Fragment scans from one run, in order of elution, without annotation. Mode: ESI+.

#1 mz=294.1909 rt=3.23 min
{"peaks": [[277.1740, 21], [276.1336, 94], [275.3081, 6], [258.1584, 5], [231.0486, 100], [230.2697, 9], [220.0701, 39], [181.0146, 36], [131.0437, 10], [123.0573, 51], [120.9953, 19], [113.0430, 4], [100.9819, 43], [99.0034, 9]]}

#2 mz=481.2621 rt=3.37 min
{"peaks": [[464.3669, 32], [463.4230, 54], [436.4916, 36], [435.5351, 53], [423.2605, 67], [400.2434, 35], [399.2221, 100], [387.3059, 62], [369.0565, 43], [364.3557, 26], [333.2324, 27], [214.9216, 37], [156.9626, 29], [137.0550, 27]]}

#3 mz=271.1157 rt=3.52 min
{"peaks": [[253.2508, 37], [244.8490, 8], [243.1742, 12], [235.1880, 18], [226.1042, 8], [211.2487, 25], [197.2216, 100], [171.1436, 25], [157.1501, 8], [141.0044, 5], [139.1518, 11], [137.1296, 18], [123.9461, 13], [123.0281, 20]]}

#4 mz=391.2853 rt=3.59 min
{"peaks": [[373.1361, 5], [279.1844, 90], [261.1729, 16], [167.0380, 22], [148.9286, 100], [113.0281, 31]]}

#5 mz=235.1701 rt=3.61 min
{"peaks": [[219.0681, 100], [204.1095, 4], [202.9994, 4], [193.0279, 4], [179.0936, 47], [160.8906, 8], [133.0871, 4], [131.0374, 4], [118.1607, 4]]}

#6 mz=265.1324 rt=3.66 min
{"peaks": [[247.1213, 100], [237.1891, 7], [223.0981, 9], [209.0476, 25], [206.2296, 27], [205.1317, 21], [183.1483, 6], [179.0984, 7], [177.1053, 8], [151.0071, 10], [143.9579, 20], [122.0592, 47], [111.1121, 6], [109.0827, 8]]}

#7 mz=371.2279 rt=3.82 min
{"peaks": [[362.9178, 17], [362.2858, 9], [355.2510, 5], [353.2687, 33], [327.2995, 39], [309.3084, 10], [283.2096, 46], [265.1719, 37], [239.1687, 5], [221.1944, 27], [177.0750, 100], [171.1271, 45], [133.0396, 95], [89.0124, 35]]}

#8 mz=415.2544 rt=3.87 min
{"peaks": [[407.3565, 10], [398.2850, 7], [397.2560, 44], [371.2185, 43], [353.2412, 14], [327.1906, 61], [309.1487, 48], [283.1258, 13], [265.1233, 40], [239.0605, 6], [221.0845, 43], [177.0084, 77], [132.9462, 100], [89.0272, 19]]}

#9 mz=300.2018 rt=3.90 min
{"peaks": [[201.1253, 8], [140.1422, 7], [133.0857, 12], [110.1288, 6], [104.9853, 5], [100.1119, 100]]}

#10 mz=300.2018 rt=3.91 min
{"peaks": [[283.7909, 3], [283.1739, 100], [282.3021, 12], [268.1848, 6], [255.2015, 6], [201.1837, 5], [100.0506, 18]]}

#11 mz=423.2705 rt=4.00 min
{"peaks": [[414.8337, 50], [406.3254, 29], [405.2973, 100], [391.8162, 16], [379.1555, 31], [378.2344, 17], [365.2277, 49], [364.1143, 16], [363.1875, 39], [341.0376, 27], [326.3113, 18], [270.2899, 17], [179.9480, 21], [100.0875, 13]]}

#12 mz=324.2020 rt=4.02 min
{"peaks": [[307.2244, 35], [306.2872, 100], [289.1086, 13], [280.0129, 17], [279.2507, 17], [278.1976, 13], [267.2214, 23], [265.1727, 22], [264.1855, 14], [261.2328, 14], [260.1448, 14], [237.1308, 20], [140.0721, 20], [135.0066, 15]]}

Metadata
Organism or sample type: Homo sapiens
Mass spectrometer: LTQ Orbitrap Velos
Method: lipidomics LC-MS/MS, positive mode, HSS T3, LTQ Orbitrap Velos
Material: primary lung fibroblasts
Time: 12 h
Treatment: mock infection (no virus)
Study: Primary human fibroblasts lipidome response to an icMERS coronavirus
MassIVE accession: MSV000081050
